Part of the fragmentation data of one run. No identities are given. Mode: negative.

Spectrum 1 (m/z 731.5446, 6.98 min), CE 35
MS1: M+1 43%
1. 113.024/24
2. 114.884/4
3. 115.921/6
4. 121.152/5
5. 163.015/5
6. 282.697/5
7. 375.239/9
8. 376.241/9
9. 395.721/5
10. 462.288/21
11. 463.290/49
12. 552.340/21
13. 553.340/71
14. 594.383/10
15. 595.388/58
16. 598.077/5
17. 622.221/5
18. 685.438/100
19. 731.550/9

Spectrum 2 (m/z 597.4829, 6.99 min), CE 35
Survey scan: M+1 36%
1. 93.015/35
2. 94.045/44
3. 111.070/37
4. 134.844/41
5. 167.907/43
6. 259.103/41
7. 310.273/100
8. 325.970/40
9. 385.131/42
10. 467.173/39
11. 552.497/78

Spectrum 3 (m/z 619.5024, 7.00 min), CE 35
1. 96.080/72
2. 170.014/90
3. 540.789/86
4. 573.344/100

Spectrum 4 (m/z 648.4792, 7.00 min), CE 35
1. 112.985/100
2. 175.865/23
3. 259.148/20
4. 311.013/23
5. 480.295/36
6. 497.241/20
7. 612.397/27

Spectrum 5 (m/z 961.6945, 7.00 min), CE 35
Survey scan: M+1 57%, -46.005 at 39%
1. 120.026/25
2. 190.113/33
3. 215.044/33
4. 255.232/46
5. 281.247/100
6. 299.297/36
7. 362.715/37
8. 370.360/36
9. 410.897/40
10. 496.211/41
11. 548.357/43
12. 695.986/40
13. 939.510/46

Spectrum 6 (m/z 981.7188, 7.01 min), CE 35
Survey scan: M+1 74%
1. 112.985/7
2. 164.173/10
3. 172.820/11
4. 186.962/9
5. 253.216/16
6. 255.231/100
7. 281.246/19
8. 285.289/10
9. 293.211/14
10. 295.226/21
11. 297.242/34

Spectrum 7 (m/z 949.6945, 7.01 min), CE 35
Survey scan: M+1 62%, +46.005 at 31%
1. 125.096/35
2. 129.055/39
3. 181.122/22
4. 187.096/10
5. 193.917/9
6. 225.112/12
7. 243.122/24
8. 243.723/8
9. 255.232/86
10. 281.247/72
11. 499.361/30
12. 525.379/13
13. 555.388/13
14. 650.893/11
15. 711.627/9
16. 763.607/57
17. 775.227/11
18. 819.632/100
19. 949.687/74

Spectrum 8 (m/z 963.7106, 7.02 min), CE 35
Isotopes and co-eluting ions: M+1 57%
1. 104.880/14
2. 121.960/19
3. 255.232/100
4. 281.247/56
5. 293.210/34
6. 303.813/30
7. 309.117/29
8. 492.929/26
9. 633.296/28

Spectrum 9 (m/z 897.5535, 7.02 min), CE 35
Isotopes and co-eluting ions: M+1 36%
1. 112.985/100
2. 117.929/35
3. 150.844/44
4. 158.205/40
5. 211.207/58
6. 281.247/57
7. 352.273/58
8. 701.558/70
9. 719.377/66
10. 890.447/65

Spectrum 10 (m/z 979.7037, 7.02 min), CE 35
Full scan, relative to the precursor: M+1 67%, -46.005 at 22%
1. 115.141/10
2. 155.047/12
3. 155.107/14
4. 161.168/12
5. 255.232/100
6. 275.274/15
7. 281.247/23
8. 338.052/16
9. 458.396/16
10. 579.667/15
11. 794.612/22
12. 915.690/28

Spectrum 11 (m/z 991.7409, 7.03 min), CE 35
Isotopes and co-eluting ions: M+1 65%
1. 113.101/8
2. 125.096/11
3. 145.050/11
4. 188.918/11
5. 224.088/11
6. 229.160/11
7. 255.232/22
8. 281.247/100
9. 282.250/16
10. 295.226/28
11. 350.797/15
12. 728.439/14
13. 759.141/15
14. 789.620/18
15. 861.639/28
16. 923.572/18
17. 946.890/14

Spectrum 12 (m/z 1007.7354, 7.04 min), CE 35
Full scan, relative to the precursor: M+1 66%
1. 161.161/10
2. 204.172/12
3. 255.231/17
4. 266.038/16
5. 281.247/100
6. 297.242/23
7. 367.779/14
8. 516.374/13

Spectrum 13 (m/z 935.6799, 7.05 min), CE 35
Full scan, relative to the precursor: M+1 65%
1. 103.108/38
2. 168.940/51
3. 173.949/50
4. 255.231/100
5. 294.870/54
6. 303.121/61
7. 313.036/50
8. 369.094/68
9. 488.104/62
10. 570.740/57
11. 646.018/65
12. 661.520/59
13. 710.018/56

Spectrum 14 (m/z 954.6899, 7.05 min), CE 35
1. 112.985/21
2. 121.866/21
3. 129.156/22
4. 159.945/26
5. 245.141/30
6. 246.954/30
7. 255.231/100
8. 281.248/46
9. 517.850/33
10. 819.637/67
11. 826.172/39
12. 887.617/61
13. 909.645/88

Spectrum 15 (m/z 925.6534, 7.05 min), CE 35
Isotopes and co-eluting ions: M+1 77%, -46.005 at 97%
1. 117.971/48
2. 129.110/53
3. 281.247/100
4. 465.372/76
5. 571.000/74
6. 590.146/74
7. 597.114/83
8. 619.104/78

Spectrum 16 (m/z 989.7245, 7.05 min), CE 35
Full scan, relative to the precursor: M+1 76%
1. 123.856/24
2. 155.164/20
3. 194.248/25
4. 255.231/29
5. 281.247/100
6. 702.075/29
7. 903.758/27

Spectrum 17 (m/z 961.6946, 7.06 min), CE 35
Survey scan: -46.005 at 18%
1. 117.869/34
2. 120.152/33
3. 170.796/43
4. 196.140/54
5. 255.231/80
6. 266.017/51
7. 281.247/100
8. 293.212/49
9. 311.063/54
10. 316.291/61
11. 364.018/56
12. 389.430/58
13. 510.379/61
14. 528.443/51
15. 580.067/75

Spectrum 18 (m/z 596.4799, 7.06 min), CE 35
1. 109.937/76
2. 119.083/77
3. 151.897/80
4. 168.001/77
5. 196.830/73
6. 200.929/75
7. 207.974/88
8. 248.889/86
9. 257.029/80
10. 339.073/75
11. 431.334/100
12. 529.758/79
13. 542.527/79

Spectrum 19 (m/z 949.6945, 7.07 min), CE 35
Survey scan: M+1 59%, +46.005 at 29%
1. 102.911/4
2. 117.999/4
3. 120.000/4
4. 125.096/16
5. 129.055/18
6. 181.122/19
7. 187.096/8
8. 199.134/5
9. 225.112/15
10. 243.122/17
11. 255.232/41
12. 281.247/32
13. 462.957/6
14. 499.362/8
15. 525.378/11
16. 555.387/20
17. 581.402/13
18. 606.028/6
19. 642.634/6
20. 684.405/5
21. 763.606/32
22. 819.632/100
23. 949.685/42

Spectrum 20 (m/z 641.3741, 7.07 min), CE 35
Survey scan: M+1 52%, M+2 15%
1. 119.053/28
2. 154.082/34
3. 282.863/29
4. 318.118/34
5. 463.275/40
6. 465.271/83
7. 507.320/77
8. 597.369/100

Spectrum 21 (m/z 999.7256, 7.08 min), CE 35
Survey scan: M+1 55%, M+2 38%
1. 99.890/7
2. 103.927/6
3. 115.076/7
4. 121.884/10
5. 143.831/11
6. 154.915/10
7. 194.171/10
8. 255.231/100
9. 276.936/12
10. 281.247/25
11. 295.225/17
12. 297.242/22
13. 389.411/13
14. 468.133/13
15. 488.371/14
16. 558.959/13
17. 669.911/12
18. 974.028/14
19. 999.711/47

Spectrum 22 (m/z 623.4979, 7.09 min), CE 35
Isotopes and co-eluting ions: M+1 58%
1. 89.881/80
2. 188.832/84
3. 252.221/91
4. 295.038/94
5. 323.760/88
6. 429.236/100
7. 481.906/88

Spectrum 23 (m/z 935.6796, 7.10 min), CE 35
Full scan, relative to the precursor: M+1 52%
1. 110.143/53
2. 204.982/66
3. 214.895/69
4. 227.200/98
5. 375.258/87
6. 520.355/94
7. 529.341/93
8. 550.751/95
9. 554.844/87
10. 572.319/77
11. 699.371/86
12. 763.326/100

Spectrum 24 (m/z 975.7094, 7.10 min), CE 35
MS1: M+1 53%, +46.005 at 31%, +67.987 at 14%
1. 97.090/3
2. 97.919/3
3. 102.989/4
4. 110.118/3
5. 111.045/4
6. 115.076/4
7. 119.011/4
8. 125.096/13
9. 129.055/14
10. 140.025/4
11. 181.122/15
12. 207.102/10
13. 225.112/18
14. 243.122/16
15. 255.232/17
16. 261.132/6
17. 281.247/100
18. 286.709/5
19. 317.159/5
20. 363.226/6
21. 364.775/5
22. 525.378/20
23. 581.403/21
24. 708.548/5
25. 732.560/6
26. 789.623/27
27. 845.648/78
28. 961.585/6
29. 975.699/77

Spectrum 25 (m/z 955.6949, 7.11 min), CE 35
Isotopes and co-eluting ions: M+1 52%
1. 105.108/10
2. 112.985/16
3. 146.110/15
4. 151.915/16
5. 170.121/16
6. 171.102/28
7. 181.123/24
8. 197.196/17
9. 255.232/53
10. 281.247/49
11. 375.657/21
12. 421.808/22
13. 463.249/21
14. 607.218/25
15. 819.638/34
16. 887.618/100
17. 909.647/52
18. 955.696/33

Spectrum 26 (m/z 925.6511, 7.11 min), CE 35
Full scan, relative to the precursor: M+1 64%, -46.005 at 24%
1. 96.960/56
2. 103.968/58
3. 140.096/67
4. 157.056/68
5. 255.231/100
6. 271.714/82
7. 330.982/82
8. 338.139/98
9. 720.336/95
10. 841.407/97

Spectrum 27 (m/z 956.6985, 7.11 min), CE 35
1. 108.843/14
2. 244.998/27
3. 248.880/28
4. 255.231/65
5. 281.247/100
6. 335.882/24
7. 911.642/37
8. 913.706/46

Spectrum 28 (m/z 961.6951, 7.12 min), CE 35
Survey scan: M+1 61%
1. 96.959/15
2. 99.859/13
3. 108.143/15
4. 122.024/16
5. 195.206/23
6. 204.991/23
7. 211.082/19
8. 253.215/61
9. 255.232/57
10. 263.186/24
11. 269.069/25
12. 279.231/44
13. 281.248/100
14. 283.331/24
15. 293.210/50
16. 295.226/26
17. 309.996/26
18. 326.745/22
19. 425.921/21
20. 440.865/26
21. 688.530/25
22. 764.667/25
23. 891.546/25
24. 896.150/28
25. 954.585/28

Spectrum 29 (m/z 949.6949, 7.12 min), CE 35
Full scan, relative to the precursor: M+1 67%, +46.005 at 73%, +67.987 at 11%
1. 105.979/4
2. 125.096/23
3. 129.055/23
4. 161.169/5
5. 167.956/5
6. 181.122/19
7. 187.096/12
8. 190.040/6
9. 225.112/15
10. 243.123/12
11. 255.232/70
12. 281.247/43
13. 327.074/10
14. 327.717/6
15. 357.843/6
16. 499.362/16
17. 516.343/6
18. 525.377/10
19. 555.387/11
20. 661.514/7
21. 763.606/50
22. 819.632/100
23. 949.688/60

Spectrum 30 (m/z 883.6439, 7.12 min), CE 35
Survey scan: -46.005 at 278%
1. 123.045/29
2. 149.155/30
3. 152.004/30
4. 163.840/28
5. 168.054/29
6. 170.086/29
7. 179.894/38
8. 242.896/33
9. 335.284/44
10. 385.149/41
11. 468.706/37
12. 555.181/35
13. 658.033/39
14. 674.921/41
15. 705.495/100
16. 721.709/39
17. 751.708/44

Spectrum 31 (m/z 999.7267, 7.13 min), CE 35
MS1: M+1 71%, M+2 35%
1. 113.097/3
2. 137.039/3
3. 143.107/3
4. 155.107/5
5. 168.799/4
6. 169.122/19
7. 171.102/6
8. 199.096/6
9. 255.231/100
10. 279.232/8
11. 281.247/20
12. 291.196/5
13. 295.227/27
14. 297.242/26
15. 307.189/4
16. 309.205/5
17. 437.718/4
18. 477.069/4
19. 652.246/4
20. 809.649/5
21. 914.051/5

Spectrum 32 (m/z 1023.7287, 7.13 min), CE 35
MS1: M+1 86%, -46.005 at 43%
1. 113.038/10
2. 122.981/11
3. 165.106/16
4. 185.878/14
5. 281.247/100
6. 282.251/19
7. 283.262/46
8. 295.226/30
9. 297.242/28
10. 309.168/16
11. 332.245/16
12. 378.201/16
13. 447.029/17
14. 462.309/16
15. 556.093/20
16. 642.474/17
17. 841.965/21

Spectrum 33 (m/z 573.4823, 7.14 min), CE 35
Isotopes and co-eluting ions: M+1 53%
1. 90.099/72
2. 95.024/88
3. 163.119/100
4. 182.976/92
5. 200.095/75
6. 201.185/80
7. 307.703/72
8. 510.267/72
9. 545.929/73

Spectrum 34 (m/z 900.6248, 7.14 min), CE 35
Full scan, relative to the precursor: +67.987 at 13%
1. 92.044/6
2. 117.981/7
3. 126.852/8
4. 167.106/17
5. 169.122/22
6. 255.231/20
7. 266.294/11
8. 281.247/48
9. 281.900/11
10. 282.250/11
11. 287.776/10
12. 398.843/13
13. 569.405/18
14. 692.179/11
15. 786.247/13
16. 816.841/12
17. 833.644/100

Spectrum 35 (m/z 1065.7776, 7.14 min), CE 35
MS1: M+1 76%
1. 111.072/32
2. 140.153/49
3. 170.088/40
4. 181.954/37
5. 193.026/49
6. 281.247/100
7. 282.250/51
8. 354.333/51
9. 411.046/48
10. 456.422/48
11. 564.424/45
12. 599.981/46
13. 966.365/55
14. 1030.102/58

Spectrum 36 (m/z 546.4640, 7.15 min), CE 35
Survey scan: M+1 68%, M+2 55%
1. 213.006/38
2. 322.891/46
3. 331.198/34
4. 444.826/35
5. 455.555/37
6. 482.296/53
7. 500.306/100

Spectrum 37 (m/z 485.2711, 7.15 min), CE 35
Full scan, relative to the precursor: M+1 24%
1. 100.933/46
2. 102.050/9
3. 103.115/10
4. 115.920/33
5. 116.928/63
6. 123.136/9
7. 153.022/19
8. 157.949/8
9. 485.272/100

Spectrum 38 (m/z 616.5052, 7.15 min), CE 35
1. 77.994/4
2. 128.857/5
3. 170.063/4
4. 335.285/4
5. 375.238/16
6. 462.285/14
7. 480.259/7
8. 480.295/100
9. 554.314/12
10. 570.345/76

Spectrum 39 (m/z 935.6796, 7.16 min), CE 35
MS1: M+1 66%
1. 143.000/41
2. 146.155/29
3. 166.053/36
4. 227.200/100
5. 228.204/69
6. 293.211/70
7. 344.127/46

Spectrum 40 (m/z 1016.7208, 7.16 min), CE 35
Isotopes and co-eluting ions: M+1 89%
1. 107.073/28
2. 108.843/26
3. 130.931/29
4. 143.033/28
5. 156.929/31
6. 255.100/41
7. 255.231/59
8. 281.247/100
9. 473.364/42
10. 719.624/48
11. 856.967/42
12. 948.582/45
13. 1016.706/70

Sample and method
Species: Homo sapiens
Mass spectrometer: Obitrap ID-X Tribrid
Sample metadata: clinical group: deceased body donor; decomposition stage: Skeletonised; time: 872 days post-mortem; method: HILIC, negative ESI, metabolomics; material: tibial bone
Data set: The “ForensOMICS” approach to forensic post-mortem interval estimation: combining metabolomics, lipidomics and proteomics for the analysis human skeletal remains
